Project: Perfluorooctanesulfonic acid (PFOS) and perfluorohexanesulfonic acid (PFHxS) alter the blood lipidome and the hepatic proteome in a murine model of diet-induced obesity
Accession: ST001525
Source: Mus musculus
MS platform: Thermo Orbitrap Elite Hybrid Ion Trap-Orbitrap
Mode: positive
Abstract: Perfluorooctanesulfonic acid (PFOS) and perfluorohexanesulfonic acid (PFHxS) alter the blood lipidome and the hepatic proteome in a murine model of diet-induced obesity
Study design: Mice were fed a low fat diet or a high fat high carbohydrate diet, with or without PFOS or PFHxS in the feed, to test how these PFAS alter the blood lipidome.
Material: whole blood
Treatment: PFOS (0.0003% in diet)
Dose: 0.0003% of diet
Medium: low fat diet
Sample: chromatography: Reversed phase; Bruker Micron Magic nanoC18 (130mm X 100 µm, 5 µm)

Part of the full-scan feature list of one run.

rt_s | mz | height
2665 | 354.558 | 1.5e3
2670 | 354.741 | 3.0e3
2670 | 355.400 | 2.9e3
2670 | 354.675 | 2.9e3
2670 | 355.463 | 2.7e3
2670 | 414.057 | 2.7e3
2670 | 354.737 | 1.7e3
2673 | 355.489 | 3.4e3
2673 | 429.731 | 1.9e3
2673 | 384.042 | 1.6e3
2677 | 429.438 | 3.5e3
2677 | 428.739 | 2.8e3
2677 | 1338.341 | 2.5e3
2677 | 400.005 | 2.2e3
2677 | 405.961 | 2.2e3
2677 | 429.474 | 2.1e3
2677 | 399.038 | 2.1e3
2677 | 429.549 | 1.7e3
2677 | 473.023 | 1.7e3
2677 | 428.714 | 1.6e3
2677 | 485.114 | 1.5e3
2677 | 494.049 | 1.5e3
2677 | 429.654 | 1.4e3
2681 | 428.476 | 1.7e3
2686 | 435.085 | 3.5e3
2686 | 429.510 | 3.2e3
2686 | 429.672 | 2.6e3
2686 | 428.512 | 2.6e3
2686 | 450.113 | 2.6e3
2686 | 429.703 | 2.4e3
2690 | 467.156 | 3.5e3
2690 | 429.571 | 2.7e3
2690 | 354.347 | 2.5e3
2690 | 428.483 | 2.4e3
2690 | 429.635 | 2.3e3
2690 | 428.466 | 2.0e3
2702 | 362.341 | 4.4e3
2702 | 572.186 | 2.7e3
2702 | 442.011 | 2.6e3
2702 | 876.178 | 2.2e3
2707 | 850.248 | 1.1e4
2707 | 639.627 | 8.0e3
2707 | 1374.335 | 6.8e3
2707 | 705.130 | 4.2e3
2707 | 1010.236 | 4.0e3
2707 | 1056.295 | 3.8e3
2707 | 706.132 | 3.2e3
2707 | 647.182 | 3.0e3
2707 | 754.173 | 2.4e3
2711 | 1221.343 | 1.5e4
2711 | 417.040 | 1.4e4
2711 | 799.180 | 1.3e4
2711 | 1059.249 | 1.2e4
2711 | 1223.341 | 1.0e4
2711 | 908.235 | 9.7e3
2711 | 778.210 | 9.6e3
2711 | 655.120 | 9.3e3
2711 | 980.275 | 9.2e3
2711 | 1130.313 | 8.6e3
2711 | 569.400 | 8.4e3
2711 | 628.513 | 8.2e3
2711 | 1128.312 | 7.8e3
2711 | 852.247 | 6.9e3
2711 | 640.089 | 6.9e3
2711 | 525.376 | 5.9e3
2711 | 619.132 | 5.7e3
2711 | 698.057 | 5.3e3
2711 | 854.226 | 5.2e3
2711 | 699.056 | 4.6e3
2711 | 1294.361 | 4.5e3
2711 | 573.145 | 4.3e3
2711 | 593.596 | 3.8e3
2711 | 1061.227 | 3.5e3
2711 | 517.123 | 3.4e3
2711 | 481.350 | 3.2e3
2711 | 690.195 | 3.2e3
2711 | 617.172 | 2.7e3
2711 | 529.120 | 2.7e3
2711 | 797.198 | 2.6e3
2711 | 626.037 | 2.5e3
2711 | 1044.261 | 2.4e3
2711 | 508.083 | 2.4e3
2715 | 1117.281 | 1.2e4
2715 | 1073.305 | 1.2e4
2715 | 782.567 | 1.2e4
2715 | 788.614 | 1.1e4
2715 | 595.135 | 8.8e3
2715 | 1022.237 | 7.3e3
2715 | 1095.255 | 7.1e3
2715 | 734.567 | 6.7e3
2715 | 1075.304 | 6.7e3
2715 | 951.216 | 6.1e3
2715 | 508.101 | 5.9e3
2715 | 657.453 | 5.8e3
2715 | 491.035 | 5.7e3
2715 | 853.226 | 5.5e3
2715 | 839.173 | 4.3e3
2715 | 675.378 | 4.3e3
2715 | 1171.275 | 3.7e3
2715 | 764.637 | 3.2e3
2715 | 1132.311 | 3.2e3
2715 | 806.567 | 2.5e3
2715 | 579.534 | 2.0e3
2720 | 513.143 | 1.3e4
2720 | 383.331 | 1.0e4
2720 | 758.567 | 9.7e3
2720 | 475.039 | 8.7e3
2720 | 369.352 | 8.2e3
2720 | 365.320 | 7.1e3
2720 | 1150.321 | 6.1e3
2720 | 640.629 | 5.2e3
2720 | 701.480 | 5.1e3
2720 | 719.403 | 4.9e3
2720 | 536.967 | 4.7e3
2720 | 753.172 | 4.7e3
2720 | 404.979 | 4.5e3
2720 | 1062.229 | 4.1e3
2720 | 786.598 | 3.7e3
2720 | 640.072 | 3.6e3
2720 | 663.159 | 3.6e3
2720 | 429.646 | 3.6e3
2720 | 714.089 | 3.6e3
2720 | 398.386 | 3.5e3
2720 | 875.177 | 3.5e3
2720 | 1210.268 | 3.4e3
2720 | 609.988 | 2.8e3
2720 | 405.961 | 2.6e3
2720 | 536.164 | 2.5e3
2720 | 497.148 | 2.4e3
2728 | 576.158 | 1.4e4
2728 | 562.143 | 1.3e4
2728 | 693.115 | 1.1e4
2728 | 677.174 | 1.1e4
2728 | 448.099 | 7.8e3
2728 | 538.143 | 7.4e3
2728 | 565.053 | 6.2e3
2728 | 552.018 | 4.8e3
2728 | 559.130 | 4.3e3
2728 | 433.046 | 3.7e3
2728 | 820.208 | 3.4e3
2728 | 402.020 | 3.3e3
2733 | 1335.342 | 1.1e4
2733 | 1373.336 | 5.4e3
2733 | 1295.362 | 4.8e3
2733 | 1338.341 | 2.6e3
2733 | 476.039 | 2.2e3
2741 | 429.609 | 2.6e3
2741 | 429.675 | 2.4e3
2741 | 559.073 | 2.2e3
2745 | 931.201 | 9.2e3
2745 | 851.249 | 8.8e3
2745 | 1118.280 | 4.9e3
2745 | 1297.360 | 4.3e3
2745 | 411.133 | 3.9e3
2745 | 989.208 | 3.6e3
2745 | 1232.293 | 3.5e3
2745 | 523.262 | 3.0e3
2745 | 828.192 | 2.6e3
2745 | 641.087 | 2.0e3
2745 | 760.199 | 2.0e3
2749 | 766.154 | 4.2e3
2749 | 541.174 | 4.1e3
2749 | 545.132 | 4.0e3
2749 | 429.788 | 2.7e3
2749 | 429.634 | 2.4e3
2770 | 365.361 | 3.5e3
2779 | 414.270 | 7.7e3
2779 | 444.104 | 2.7e3
2779 | 722.201 | 2.3e3
2783 | 695.150 | 4.9e3
2783 | 435.085 | 4.1e3
2783 | 1076.303 | 3.1e3
2783 | 1063.229 | 2.6e3
2787 | 727.160 | 8.8e3
2787 | 541.119 | 7.3e3
2787 | 691.192 | 4.0e3
2787 | 911.253 | 3.6e3
2787 | 771.077 | 3.4e3
2787 | 615.137 | 2.8e3
2787 | 1132.311 | 2.4e3
2791 | 760.583 | 1.2e4
2791 | 587.161 | 8.7e3
2791 | 566.569 | 7.2e3
2791 | 636.161 | 7.2e3
2791 | 565.053 | 7.0e3
2791 | 481.208 | 6.2e3
2791 | 713.089 | 5.4e3
2791 | 397.117 | 4.7e3
2791 | 1296.361 | 3.8e3
2791 | 383.101 | 3.7e3
2791 | 572.185 | 3.5e3
2791 | 429.577 | 3.4e3
2791 | 399.039 | 3.2e3
2791 | 485.114 | 3.1e3
2791 | 640.071 | 3.1e3
2791 | 428.389 | 2.9e3
2791 | 806.567 | 2.8e3
2791 | 1158.273 | 2.5e3
2791 | 421.993 | 2.4e3
2791 | 714.160 | 2.3e3
2791 | 737.178 | 2.2e3
2795 | 687.184 | 9.5e3
2795 | 688.160 | 4.6e3
2795 | 519.101 | 3.6e3
2795 | 837.194 | 3.1e3
2795 | 785.129 | 3.1e3
2795 | 641.069 | 2.7e3
2799 | 655.140 | 1.3e4
2799 | 654.124 | 1.2e4
2799 | 693.116 | 1.1e4
2799 | 358.048 | 5.6e3
2799 | 508.104 | 4.9e3
2799 | 383.044 | 4.4e3
2799 | 491.035 | 4.3e3
2799 | 861.181 | 4.1e3
2799 | 852.228 | 3.6e3
2799 | 467.102 | 3.5e3
2799 | 579.533 | 3.3e3
2799 | 582.102 | 3.3e3
2799 | 683.007 | 3.2e3
2799 | 429.570 | 2.7e3
2804 | 1097.256 | 6.6e3
2804 | 529.120 | 4.4e3
2804 | 787.107 | 4.0e3
2804 | 652.175 | 3.5e3
2808 | 428.512 | 4.2e3
2812 | 571.184 | 6.6e3
2812 | 428.594 | 2.3e3
2812 | 936.218 | 2.2e3
2816 | 429.686 | 3.4e3
2816 | 363.250 | 3.1e3
2821 | 429.627 | 3.6e3
2821 | 429.741 | 2.6e3
2821 | 429.711 | 2.6e3
2821 | 355.533 | 2.5e3
2825 | 428.478 | 5.2e3
2825 | 429.441 | 4.3e3
2825 | 429.478 | 4.3e3
2825 | 429.703 | 3.4e3
2825 | 716.227 | 3.1e3
2825 | 429.485 | 2.8e3
2825 | 428.394 | 2.4e3
2829 | 374.102 | 7.0e3
2829 | 414.057 | 4.7e3
2829 | 428.740 | 4.4e3
2829 | 429.654 | 4.2e3
2829 | 428.565 | 4.0e3
2829 | 429.748 | 3.8e3
2829 | 428.558 | 3.6e3
2829 | 355.335 | 3.4e3
2829 | 429.680 | 3.4e3
2829 | 355.473 | 3.1e3
2829 | 354.641 | 3.1e3
2829 | 428.551 | 3.0e3
2829 | 429.493 | 2.9e3
2829 | 355.464 | 2.8e3
2829 | 429.501 | 2.7e3
2829 | 361.060 | 2.3e3
2833 | 354.807 | 3.1e3
2833 | 428.464 | 2.5e3
2850 | 609.396 | 1.1e4
2850 | 678.176 | 6.1e3
2850 | 497.150 | 5.3e3
2858 | 699.057 | 4.3e3
2862 | 985.231 | 1.4e4
2862 | 758.220 | 1.4e4
2862 | 760.200 | 1.3e4
2862 | 1022.237 | 1.3e4
2862 | 1295.362 | 1.1e4
2862 | 908.236 | 1.1e4
2862 | 802.180 | 1.0e4
2862 | 1060.250 | 1.0e4
2862 | 988.209 | 9.9e3
2862 | 677.175 | 8.8e3
2862 | 721.201 | 8.5e3
2862 | 987.208 | 7.6e3
2862 | 631.188 | 7.5e3
2862 | 990.189 | 6.7e3
2862 | 361.032 | 6.6e3
2862 | 787.108 | 6.4e3
2862 | 634.149 | 6.3e3
2862 | 989.189 | 6.3e3
2862 | 714.109 | 6.1e3
2862 | 671.153 | 5.6e3
2862 | 788.109 | 5.4e3
2862 | 1169.274 | 5.2e3
2862 | 735.491 | 5.1e3
2862 | 566.053 | 4.4e3
2862 | 1338.341 | 4.3e3
2862 | 839.174 | 4.0e3
2866 | 945.197 | 1.5e4
2866 | 621.113 | 1.4e4
2866 | 587.162 | 1.3e4
2866 | 1055.295 | 1.1e4
2866 | 541.174 | 1.0e4
2866 | 763.177 | 9.4e3
2866 | 1054.295 | 8.8e3
2866 | 633.149 | 7.8e3
2866 | 767.154 | 7.4e3
2866 | 1000.786 | 7.1e3
2866 | 1294.361 | 7.0e3
2866 | 752.195 | 7.0e3
2866 | 519.102 | 6.8e3
2866 | 983.254 | 6.4e3
2866 | 736.541 | 6.2e3
2866 | 1024.238 | 6.1e3
2866 | 982.253 | 6.0e3
2866 | 759.571 | 6.0e3
2866 | 649.667 | 5.9e3
2866 | 1099.255 | 5.7e3
2866 | 771.077 | 5.5e3
2866 | 609.990 | 4.6e3
2866 | 1061.227 | 4.5e3
2866 | 517.123 | 4.4e3
2866 | 616.158 | 4.3e3
2866 | 737.178 | 3.9e3
2870 | 639.627 | 1.4e4
2870 | 358.048 | 6.3e3
2870 | 417.017 | 4.6e3
2875 | 439.203 | 1.5e4
2879 | 401.341 | 1.4e4
2879 | 457.120 | 3.6e3
2883 | 397.383 | 1.4e4
2883 | 385.117 | 8.6e3
2883 | 383.141 | 5.0e3
2883 | 595.583 | 4.9e3
2883 | 633.091 | 4.4e3
2883 | 509.503 | 3.8e3
2887 | 496.269 | 1.2e4
2887 | 950.196 | 5.4e3
2887 | 767.583 | 4.2e3
2887 | 441.297 | 3.0e3
2895 | 476.039 | 3.1e3
2899 | 444.104 | 4.5e3
2903 | 645.203 | 7.0e3
2903 | 588.163 | 6.4e3
2903 | 753.192 | 5.7e3
2903 | 841.154 | 5.2e3
2903 | 440.206 | 4.5e3
2903 | 411.133 | 4.0e3
2908 | 367.336 | 4.3e3
2908 | 429.739 | 3.1e3
2912 | 569.385 | 6.1e3
2912 | 619.136 | 5.5e3
2912 | 616.176 | 4.9e3
2916 | 428.740 | 6.1e3
2916 | 429.647 | 6.1e3
2916 | 625.199 | 4.2e3
2920 | 354.711 | 5.4e3
2920 | 429.478 | 4.9e3
2920 | 504.594 | 3.5e3
2924 | 354.609 | 5.7e3
2924 | 1010.361 | 4.8e3
2924 | 459.136 | 4.0e3
2928 | 429.563 | 5.5e3
2928 | 799.159 | 5.4e3
2928 | 355.401 | 5.3e3
2928 | 355.449 | 5.1e3
2932 | 428.477 | 4.2e3
2936 | 355.524 | 5.2e3
2936 | 429.592 | 4.4e3
2940 | 429.424 | 7.9e3
2940 | 384.042 | 5.8e3
2940 | 354.803 | 4.9e3
2944 | 509.104 | 9.7e3
2944 | 429.499 | 8.4e3
2944 | 427.924 | 8.3e3
2944 | 411.097 | 5.1e3
2944 | 354.599 | 4.7e3
2944 | 411.133 | 4.6e3
2948 | 463.131 | 1.0e4
2948 | 354.640 | 9.1e3
2948 | 879.195 | 9.0e3
2948 | 429.669 | 8.8e3
2948 | 491.089 | 8.8e3
2948 | 1008.361 | 8.7e3
2948 | 355.391 | 7.7e3
2948 | 354.753 | 7.1e3
2948 | 670.155 | 7.0e3
2948 | 428.515 | 6.9e3
2948 | 748.188 | 6.7e3
2948 | 641.068 | 6.6e3
2948 | 354.624 | 6.3e3
2948 | 354.746 | 5.6e3
2948 | 434.046 | 5.5e3
2948 | 428.502 | 5.5e3
2948 | 355.509 | 5.4e3
2948 | 428.612 | 5.4e3
2952 | 383.102 | 1.1e4
2952 | 420.031 | 1.1e4
2952 | 1099.254 | 9.5e3
2952 | 607.172 | 9.1e3
2952 | 355.517 | 7.8e3
2952 | 404.943 | 7.2e3
2952 | 429.688 | 6.8e3
2952 | 649.666 | 6.3e3
2952 | 355.497 | 6.3e3
2952 | 355.474 | 5.8e3
2952 | 788.109 | 5.7e3
2952 | 804.158 | 5.6e3
